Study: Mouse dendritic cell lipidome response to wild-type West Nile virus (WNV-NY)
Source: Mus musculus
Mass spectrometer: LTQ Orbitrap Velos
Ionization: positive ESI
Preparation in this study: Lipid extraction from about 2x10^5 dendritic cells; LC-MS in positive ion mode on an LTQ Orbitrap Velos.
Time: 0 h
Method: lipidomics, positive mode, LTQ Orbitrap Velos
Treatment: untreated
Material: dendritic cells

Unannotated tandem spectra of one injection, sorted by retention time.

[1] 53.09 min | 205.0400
strong (>30%): 205.0430
medium (5-30%): 187.0323 142.0788
weak (<5%): 141.0710 169.0773 158.0739 159.0816 177.0480 157.0661

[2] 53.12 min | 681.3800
strong (>30%): 622.4583
medium (5-30%): 621.3839 625.5087 663.5257
weak (<5%): 619.9070 639.3771 585.1899 453.4411 646.4979 373.3350 628.3605 654.5401 461.3399 340.3809 347.2563 579.5986 475.3485 419.2809 565.2614 231.2456 595.5316 397.3446 609.7517 362.2672 421.6690 283.2708 525.3356 267.3338

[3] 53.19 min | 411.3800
strong (>30%): 109.0620 393.3600 127.0602
medium (5-30%): 355.2254 339.2783
weak (<5%): 394.3669 261.1774 271.2566 183.1607 309.3570 267.2495 365.2300 293.1924 351.7299 153.2020 392.1633 193.1904

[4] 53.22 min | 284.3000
strong (>30%): 267.2907 249.2697 266.3031
medium (5-30%): 228.1120 248.2929 102.1161 165.1947 247.2609 186.1593 214.1502
weak (<5%): 149.0959 212.1727 143.0949 227.0799 164.1877 229.0328 230.1335 182.2271 192.1799 97.0934 125.1656 172.2181 142.0342 129.0386 171.1692 96.0506 207.0313 151.1685

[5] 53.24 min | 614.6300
strong (>30%): 558.4079 597.4510 596.6304
medium (5-30%): 357.2656 557.5114 359.3318 598.3663 358.1173 282.2797 382.2983 606.3919 278.3446 425.3941 510.7087 484.4535 556.7477 569.4460 554.3591 429.4596 578.7282 599.1270 541.0535 356.2161 383.3665 594.3705 486.6743 402.2488 555.6950

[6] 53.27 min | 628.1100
strong (>30%): 341.2632
medium (5-30%): 342.2824 610.6110 572.4077 571.4214 283.2465 269.1725
weak (<5%): 395.4115 611.6920 343.3612 609.5621 570.4507 620.1127 203.2265 592.5049 339.4174 271.2290 270.1995 201.1373 515.2460 187.1030 185.1029 215.1450 387.3492 241.1679 227.2673 287.3019 285.1960

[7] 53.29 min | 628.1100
strong (>30%): 341.3172
medium (5-30%): 342.3880 611.5609 571.3998 283.3336 610.6653 269.2009
weak (<5%): 339.3441 609.6328 203.1779 572.3468 157.0888 340.3753 554.5364 159.0963 270.2280 201.1050 345.3053 437.3806 199.1040 287.2037 367.3629 171.1548 553.4738 463.4667 513.7982 187.1667 483.4599

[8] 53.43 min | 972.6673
strong (>30%): 621.4203
medium (5-30%): 801.5211 955.7330 954.9854 943.2791 623.5560 385.4460 645.3153 810.4727 911.6049 352.3224 926.1592 693.2111 786.4437 912.2437 717.6661 899.7283 622.2802 792.5525
weak (<5%): 937.8484 426.2568 916.4965 685.8330 887.5503 790.8817 466.0115 754.7976 489.3232

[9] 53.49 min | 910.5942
strong (>30%): 854.5941 892.6466 650.6298 291.1239
medium (5-30%): 692.4600 865.6238 794.8254 782.3894 384.2321 766.3987 473.4382 764.5751 629.5465 593.1138 797.8615 893.5214 509.4291 388.3850 627.2483 878.6101 866.8230 235.9658 445.3705 599.1831 691.8556 625.4646 607.5333 637.5119

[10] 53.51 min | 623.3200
strong (>30%): 623.3224
medium (5-30%): 434.1606 433.1577 435.1631
weak (<5%): 147.1179 378.0975 244.9997 377.0937 148.1213 295.1114 189.1654 296.1148 321.0314 190.1684 379.0999 566.2559 239.0478 567.2602 510.1934 322.0358 223.0524 279.1182 280.1207

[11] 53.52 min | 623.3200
strong (>30%): 434.1637 567.2854 433.2003 566.3051
medium (5-30%): 435.1537 510.2139 511.2145 378.1791 377.0820 417.1856 509.2236 352.1407 336.1614 454.2255 335.1841 272.1742 279.0805 296.1016 351.2066 271.2905
weak (<5%): 295.1638 565.3455 337.2445 321.0157 280.1180 242.2135

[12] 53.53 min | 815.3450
strong (>30%): 195.0377 184.0749 116.9690
medium (5-30%): 185.0785
weak (<5%): 125.0011 219.1758 134.9802 509.1671 152.9911 309.2826 213.9354 186.0775 530.1129 759.2243
